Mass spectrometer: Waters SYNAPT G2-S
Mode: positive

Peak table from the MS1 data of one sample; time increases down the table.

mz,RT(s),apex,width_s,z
273.165,813,2.8e2,7,-
193.138,813,2.7e2,20,-
441.360,814,5.6e2,9,-
187.091,814,4.7e2,21,-
744.603,814,3.5e2,8,-
121.068,814,3.5e2,25,-
414.272,814,3.2e2,26,-
464.413,814,3.0e2,10,-
535.345,814,2.6e2,6,-
121.056,814,2.5e2,25,-
666.662,814,2.5e2,8,-
171.131,814,4.9e2,16,-
125.099,814,4.8e2,9,-
152.094,814,3.1e2,19,-
457.333,814,3.0e2,13,-
752.596,814,2.9e2,8,-
185.076,814,2.3e2,9,-
453.793,816,5.1e2,9,-
215.100,816,4.6e2,10,-
132.048,816,4.5e2,11,-
578.448,816,3.8e2,6,-
554.473,816,3.8e2,10,-
137.100,816,3.5e2,9,-
133.068,816,2.5e2,9,-
526.401,816,2.5e2,11,-
85.068,816,2.4e2,13,-
159.060,817,3.8e2,15,-
610.199,817,2.6e2,8,-
395.213,818,4.6e2,7,-
551.518,818,3.3e2,7,-
365.206,818,3.1e2,12,-
665.556,818,2.9e2,14,-
218.135,818,3.5e2,19,-
399.254,818,3.3e2,13,-
862.604,818,2.9e2,5,-
796.645,818,2.5e2,8,-
219.169,818,2.3e2,20,-
229.115,819,5.9e2,26,-
570.433,819,4.9e2,15,-
164.087,819,4.4e2,50,-
164.074,819,3.5e2,16,-
467.236,819,3.0e2,11,-
777.253,819,2.9e2,9,-
733.554,819,2.8e2,14,-
205.115,819,2.4e2,9,-
97.068,820,5.9e2,22,-
293.106,820,4.4e2,17,-
421.356,820,4.4e2,6,-
215.097,820,4.1e2,4,-
880.792,820,4.1e2,18,-
553.383,820,4.0e2,9,-
697.673,820,3.4e2,11,-
125.063,820,3.4e2,5,-
241.114,820,3.2e2,15,-
176.111,820,2.9e2,6,-
640.632,820,2.7e2,10,-
371.103,820,2.7e2,5,-
701.586,820,2.4e2,7,-
197.122,820,2.4e2,7,-
677.510,820,2.4e2,6,-
536.177,820,5.7e2,11,-
675.534,820,4.8e2,23,-
665.534,820,4.8e2,16,-
902.724,820,4.7e2,40,-
482.411,820,4.5e2,8,-
664.542,821,5.3e2,13,-
123.068,821,3.2e2,9,-
679.461,821,3.1e2,7,-
377.327,822,5.9e2,4,-
700.582,822,5.7e2,11,-
666.653,822,4.8e2,3,-
292.259,822,4.3e2,4,-
179.086,822,4.2e2,60,-
354.284,822,2.8e2,4,-
444.338,822,2.6e2,4,-
355.280,823,3.2e2,8,-
199.174,823,3.1e2,22,-
385.348,823,3.0e2,9,-
427.284,823,2.8e2,17,-
160.080,823,2.6e2,5,-
533.453,823,2.5e2,6,-
383.332,823,2.5e2,5,-
597.097,823,2.5e2,16,-
731.546,823,2.5e2,5,-
158.147,823,5.0e2,6,-
146.973,823,4.7e2,41,-
195.117,823,4.2e2,18,-
150.059,823,3.7e2,10,-
285.089,823,3.3e2,12,-
670.576,823,3.0e2,3,-
332.329,823,2.7e2,10,-
720.554,823,2.5e2,5,-
839.323,824,5.5e2,20,-
192.152,824,4.3e2,26,-
752.605,824,3.8e2,5,-
327.199,824,2.9e2,3,-
861.612,824,2.9e2,6,-
679.470,824,2.8e2,6,-
689.550,824,2.7e2,8,-
208.149,824,2.6e2,4,-
